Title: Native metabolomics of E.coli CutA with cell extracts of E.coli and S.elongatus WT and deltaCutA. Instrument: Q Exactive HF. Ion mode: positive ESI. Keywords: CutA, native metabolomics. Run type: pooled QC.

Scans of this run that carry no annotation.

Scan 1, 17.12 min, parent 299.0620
91.058 (273), 97.973 (132), 108.954 (143), 109.978 (139), 220.775 (139), 268.998 (429), 285.029 (999), 299.062 (804)

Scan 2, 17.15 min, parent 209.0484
68.915 (165), 125.082 (999), 131.152 (204), 131.164 (192), 209.047 (737)

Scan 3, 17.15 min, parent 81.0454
54.035 (999), 79.055 (122), 81.045 (418)

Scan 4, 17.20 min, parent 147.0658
60.045 (61), 73.048 (369), 91.058 (999), 114.074 (63)

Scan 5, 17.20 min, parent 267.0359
73.047 (487), 91.058 (999), 227.736 (142), 229.002 (295), 252.984 (254), 267.033 (238)

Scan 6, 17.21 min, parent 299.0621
73.047 (108), 91.058 (286), 161.211 (101), 220.017 (242), 220.043 (491), 268.997 (368), 285.029 (999), 299.062 (882)

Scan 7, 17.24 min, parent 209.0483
56.968 (280), 89.872 (322), 90.050 (273), 125.082 (487), 194.017 (337), 209.047 (999)

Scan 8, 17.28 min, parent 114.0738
69.071 (108), 73.048 (312), 91.058 (999)

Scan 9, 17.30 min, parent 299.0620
73.048 (164), 91.058 (255), 220.032 (561), 268.998 (276), 285.029 (999), 299.063 (794)

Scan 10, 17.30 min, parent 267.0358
73.048 (506), 91.058 (999), 229.001 (219), 247.012 (120), 252.984 (155), 265.020 (101)

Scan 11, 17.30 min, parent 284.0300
73.047 (255), 91.058 (542), 92.057 (309), 269.975 (822), 269.998 (999), 280.030 (205)

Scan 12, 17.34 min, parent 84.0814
53.003 (999), 53.998 (222), 56.050 (468), 56.058 (120), 57.054 (298), 67.030 (204), 84.081 (374)

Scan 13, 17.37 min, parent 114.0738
69.071 (101), 72.938 (81), 73.048 (296), 91.058 (999)

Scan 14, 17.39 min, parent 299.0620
73.048 (213), 91.058 (258), 195.136 (128), 220.023 (383), 220.050 (344), 227.040 (134), 268.997 (307), 285.028 (999), 299.062 (729)

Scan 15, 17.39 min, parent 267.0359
73.048 (453), 91.058 (999), 171.082 (69), 229.002 (211), 252.983 (143), 267.033 (139)

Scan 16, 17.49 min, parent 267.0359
73.047 (571), 91.058 (999), 218.047 (74), 218.254 (356), 229.003 (187), 252.984 (158), 265.020 (149), 267.032 (118)

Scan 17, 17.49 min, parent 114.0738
69.071 (105), 72.938 (72), 73.048 (324), 91.058 (999)

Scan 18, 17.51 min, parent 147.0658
60.045 (69), 73.048 (395), 91.058 (999), 114.074 (48)

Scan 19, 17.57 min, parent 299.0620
69.986 (70), 73.047 (150), 91.058 (326), 93.055 (124), 227.040 (121), 268.996 (255), 285.028 (999), 299.062 (715)

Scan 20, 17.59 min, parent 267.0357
56.078 (98), 73.048 (435), 91.058 (999), 119.017 (99), 229.002 (331), 252.985 (301), 265.020 (193)

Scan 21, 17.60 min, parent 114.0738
69.071 (101), 72.938 (80), 73.048 (311), 91.058 (999)

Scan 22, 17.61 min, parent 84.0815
53.003 (999), 53.998 (126), 56.050 (357), 57.054 (203), 67.030 (140), 84.081 (395)

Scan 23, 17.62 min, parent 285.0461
57.071 (968), 92.056 (638), 93.055 (831), 256.278 (529), 268.978 (999), 270.972 (943), 271.000 (815)

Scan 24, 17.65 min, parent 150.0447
60.045 (455), 67.936 (546), 81.071 (455), 92.061 (341), 104.035 (999), 114.019 (486), 116.966 (734), 150.047 (430)

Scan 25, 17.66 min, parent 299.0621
73.047 (138), 91.058 (260), 268.997 (330), 285.028 (999), 299.062 (739)

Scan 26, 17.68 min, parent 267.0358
72.987 (86), 73.048 (520), 91.058 (999), 109.955 (74), 229.001 (229), 247.012 (128), 252.984 (191), 267.033 (152)

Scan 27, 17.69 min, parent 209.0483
52.990 (273), 62.995 (237), 122.074 (260), 125.082 (928), 137.924 (306), 209.047 (999)

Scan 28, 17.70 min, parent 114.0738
69.071 (99), 72.938 (79), 73.047 (300), 91.058 (999)

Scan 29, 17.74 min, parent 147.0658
60.045 (51), 73.047 (357), 91.058 (999), 114.074 (54)

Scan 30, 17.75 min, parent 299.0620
73.047 (156), 91.058 (219), 184.888 (117), 268.997 (393), 283.053 (103), 285.028 (999), 299.062 (717)

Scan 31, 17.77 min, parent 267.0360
73.048 (394), 91.058 (999), 117.986 (86), 225.110 (174), 229.001 (240), 252.984 (168), 265.020 (102)

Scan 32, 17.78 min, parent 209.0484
125.083 (684), 207.034 (429), 209.048 (999)

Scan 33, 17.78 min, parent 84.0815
53.003 (999), 53.998 (137), 56.050 (323), 56.058 (113), 57.054 (231), 67.030 (161), 84.082 (326)

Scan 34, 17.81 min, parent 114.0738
69.071 (100), 72.938 (71), 73.047 (326), 91.058 (999)

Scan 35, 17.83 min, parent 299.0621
57.937 (92), 91.058 (335), 93.055 (137), 220.038 (602), 268.996 (465), 285.029 (999), 299.062 (941)

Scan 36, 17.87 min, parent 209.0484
56.903 (219), 57.030 (229), 125.083 (541), 209.049 (999)

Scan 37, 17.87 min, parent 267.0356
56.022 (85), 63.971 (70), 73.047 (627), 91.058 (999), 97.086 (80), 227.023 (126), 227.741 (90), 229.001 (287), 247.013 (104), 252.983 (245), 265.018 (155), 267.032 (145)

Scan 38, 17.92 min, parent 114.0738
69.071 (105), 72.938 (67), 73.047 (306), 91.058 (999)

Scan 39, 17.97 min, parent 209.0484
69.016 (218), 91.058 (250), 125.082 (496), 207.034 (466), 209.048 (999)

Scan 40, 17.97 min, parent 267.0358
73.048 (448), 91.058 (999), 186.912 (75), 194.133 (64), 229.001 (205), 247.012 (80), 252.983 (114), 265.019 (98), 267.033 (155)
